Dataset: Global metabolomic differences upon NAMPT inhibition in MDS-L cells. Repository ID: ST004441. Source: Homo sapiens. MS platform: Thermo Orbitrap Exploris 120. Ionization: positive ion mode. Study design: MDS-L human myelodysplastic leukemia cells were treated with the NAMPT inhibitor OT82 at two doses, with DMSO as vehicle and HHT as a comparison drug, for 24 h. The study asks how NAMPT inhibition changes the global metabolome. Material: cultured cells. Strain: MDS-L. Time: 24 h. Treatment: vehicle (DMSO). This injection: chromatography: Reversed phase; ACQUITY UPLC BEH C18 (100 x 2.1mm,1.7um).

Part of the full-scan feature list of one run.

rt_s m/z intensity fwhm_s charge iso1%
129 294.939 1.3e5 5 - -
129 311.185 8.4e4 1 - -
129 225.196 5.5e4 2 - -
129 431.756 5.4e4 3 - -
129 239.162 5.1e4 2 - -
129 294.228 5.1e4 2 - -
129 331.002 4.8e4 1 - -
129 431.206 4.8e4 2 - -
129 536.166 4.3e4 10 - -
129 530.390 4.0e4 1 - -
129 488.873 3.8e4 2 - -
129 524.371 2.9e4 2 - -
129 304.894 3.7e5 8 - -
129 198.185 3.0e5 2 1 12
129 314.305 1.7e5 2 1 20
129 424.343 8.1e4 2 - -
129 335.183 4.1e4 2 - -
129 253.180 3.3e4 2 - -
129 357.261 3.1e4 2 - -
129 404.220 1.8e5 1 1 22
129 298.347 1.5e5 2 - -
129 507.257 1.5e5 2 1 21
129 209.154 9.7e4 2 - -
129 194.154 7.4e4 2 - -
129 486.364 5.5e4 1 - -
129 346.332 3.4e4 2 - -
130 823.380 2.0e5 1 1 69
130 277.201 4.5e4 4 - -
130 242.211 4.1e4 1 - -
130 641.156 1.6e5 2 - -
130 135.079 1.5e5 2 - -
130 537.119 1.5e5 2 1 46
130 257.580 1.2e5 1 - -
130 502.280 1.1e5 1 - -
130 234.071 8.2e4 2 - -
130 502.302 8.1e4 1 - -
130 473.264 7.7e4 2 - -
130 277.107 7.2e4 1 - -
130 514.316 6.9e4 2 - -
130 611.185 6.5e4 4 - -
